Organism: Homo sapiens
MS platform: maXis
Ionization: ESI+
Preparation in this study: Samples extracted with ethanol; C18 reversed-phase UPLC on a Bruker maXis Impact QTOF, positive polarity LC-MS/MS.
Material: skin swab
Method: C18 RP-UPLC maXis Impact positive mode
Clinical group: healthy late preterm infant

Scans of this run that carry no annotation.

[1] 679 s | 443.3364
m/z & intensità \\
443.335 & 1000 \\
352.675 & 201 \\
354.175 & 104 \\
353.180 & 100 \\
353.678 & 74 \\
399.238 & 63 \\
343.160 & 60 \\
389.174 & 60 \\
259.034 & 54 \\
441.320 & 48 \\

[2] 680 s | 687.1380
m/z & intensità \\
687.137 & 1000 \\
337.105 & 84 \\
447.288 & 78 \\
679.459 & 71 \\
409.266 & 60 \\
175.132 & 55 \\
621.424 & 52 \\
389.257 & 49 \\
467.310 & 43 \\
467.805 & 39 \\
563.381 & 38 \\
87.046 & 36 \\
175.087 & 33 \\
564.386 & 33 \\
117.092 & 32 \\
215.139 & 32 \\
351.226 & 32 \\

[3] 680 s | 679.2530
m/z & intensità \\
365.136 & 1000 \\
337.105 & 389 \\
366.141 & 140 \\
338.108 & 111 \\
677.126 & 85 \\
677.406 & 68 \\
677.443 & 61 \\
525.344 & 52 \\
409.266 & 41 \\
676.788 & 39 \\
447.290 & 35 \\
467.312 & 35 \\
505.337 & 33 \\

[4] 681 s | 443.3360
m/z & intensità \\
443.335 & 1000 \\
352.680 & 253 \\
353.681 & 113 \\
389.172 & 112 \\
353.185 & 95 \\
315.098 & 83 \\
354.679 & 56 \\

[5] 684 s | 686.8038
m/z & intensità \\
686.799 & 1000 \\
409.266 & 60 \\
467.309 & 56 \\
438.289 & 54 \\
447.294 & 53 \\
679.463 & 49 \\
389.253 & 47 \\
621.420 & 43 \\
496.328 & 40 \\
505.337 & 39 \\
117.092 & 38 \\
438.787 & 37 \\
496.836 & 36 \\
351.225 & 31 \\
525.353 & 30 \\
371.240 & 29 \\
563.381 & 28 \\
380.248 & 28 \\
175.134 & 27 \\
467.814 & 26 \\
554.375 & 25 \\
337.109 & 24 \\
437.283 & 23 \\
680.458 & 21 \\
351.730 & 21 \\
468.304 & 19 \\
233.177 & 18 \\
506.342 & 18 \\

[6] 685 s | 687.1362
m/z & intensità \\
687.138 & 1000 \\
447.296 & 52 \\
409.265 & 46 \\
621.416 & 46 \\
679.461 & 41 \\
525.351 & 38 \\
380.250 & 37 \\
389.251 & 33 \\
337.109 & 31 \\
157.104 & 29 \\
554.376 & 29 \\
467.304 & 28 \\
680.458 & 28 \\
505.336 & 27 \\
438.287 & 27 \\
563.378 & 24 \\
313.199 & 24 \\
496.329 & 22 \\
117.089 & 21 \\
622.424 & 21 \\
409.768 & 21 \\
467.811 & 20 \\
564.386 & 19 \\
175.133 & 17 \\
438.794 & 16 \\
351.221 & 16 \\
380.746 & 15 \\
496.842 & 15 \\

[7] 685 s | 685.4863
m/z & intensità \\
496.334 & 1000 \\
313.202 & 934 \\
505.338 & 839 \\
117.093 & 805 \\
389.255 & 805 \\
447.294 & 800 \\
438.290 & 724 \\
621.428 & 705 \\
467.313 & 703 \\
679.465 & 703 \\
380.250 & 692 \\
409.265 & 621 \\
496.835 & 555 \\
467.811 & 450 \\
554.365 & 445 \\
400.262 & 439 \\
409.766 & 426 \\
115.075 & 421 \\
525.851 & 405 \\
563.366 & 405 \\
438.792 & 376 \\
525.347 & 368 \\
583.398 & 361 \\
203.091 & 355 \\
99.081 & 316 \\
337.104 & 316 \\
429.280 & 311 \\
680.470 & 311 \\

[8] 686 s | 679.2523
m/z & intensità \\
365.136 & 1000 \\
337.105 & 552 \\
366.143 & 235 \\
447.292 & 143 \\
467.306 & 143 \\
505.339 & 120 \\
409.270 & 118 \\
409.766 & 104 \\
677.414 & 96 \\
438.291 & 96 \\
233.174 & 95 \\
338.101 & 90 \\
496.327 & 86 \\
389.251 & 80 \\
525.342 & 80 \\
175.138 & 78 \\
108.085 & 76 \\
438.797 & 71 \\
563.370 & 68 \\
117.090 & 64 \\
554.367 & 64 \\
467.809 & 61 \\
351.229 & 61 \\
380.250 & 60 \\
496.831 & 58 \\
437.280 & 58 \\
351.730 & 53 \\
554.867 & 48 \\

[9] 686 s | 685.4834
m/z & intensità \\
380.247 & 1000 \\
447.295 & 992 \\
117.092 & 927 \\
496.333 & 916 \\
409.264 & 843 \\
467.309 & 756 \\
438.287 & 731 \\
679.459 & 711 \\
389.249 & 674 \\
621.417 & 672 \\
186.124 & 538 \\
563.374 & 456 \\
467.810 & 448 \\
409.770 & 407 \\
505.328 & 403 \\
438.790 & 365 \\
525.348 & 354 \\
175.133 & 350 \\
448.301 & 344 \\
429.284 & 295 \\
337.112 & 281 \\
525.853 & 271 \\
157.122 & 255 \\
351.226 & 250 \\
506.345 & 250 \\
232.113 & 242 \\
215.147 & 232 \\
545.362 & 228 \\

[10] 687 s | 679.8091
m/z & intensità \\
365.137 & 1000 \\
337.107 & 480 \\
366.141 & 177 \\
467.310 & 143 \\
438.283 & 113 \\
409.267 & 104 \\
389.258 & 101 \\
621.431 & 84 \\
338.110 & 82 \\
677.418 & 80 \\
505.330 & 78 \\
409.770 & 73 \\
447.297 & 66 \\
525.852 & 66 \\
496.332 & 65 \\
380.244 & 62 \\
525.350 & 59 \\
563.378 & 50 \\
496.828 & 49 \\
554.374 & 49 \\
438.800 & 48 \\
390.259 & 48 \\
351.227 & 47 \\
612.415 & 46 \\
117.092 & 44 \\
313.195 & 42 \\
371.247 & 42 \\
467.808 & 41 \\

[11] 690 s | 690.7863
m/z & intensità \\
687.137 & 1000 \\
687.470 & 841 \\
687.806 & 448 \\
688.139 & 191 \\
688.476 & 76 \\
686.803 & 74 \\

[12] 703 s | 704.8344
m/z & intensità \\
365.137 & 1000 \\
438.289 & 196 \\
447.291 & 178 \\
409.266 & 145 \\
389.251 & 136 \\
496.331 & 123 \\
366.142 & 119 \\
554.374 & 113 \\
505.333 & 112 \\
525.346 & 107 \\
117.091 & 101 \\
467.303 & 93 \\
621.413 & 92 \\
563.380 & 87 \\
186.123 & 83 \\
331.212 & 80 \\
679.455 & 80 \\
409.767 & 79 \\
380.254 & 75 \\
157.103 & 75 \\
467.810 & 69 \\
564.385 & 67 \\
175.135 & 66 \\
583.888 & 63 \\
429.280 & 57 \\
622.426 & 52 \\
273.189 & 51 \\
157.126 & 51 \\
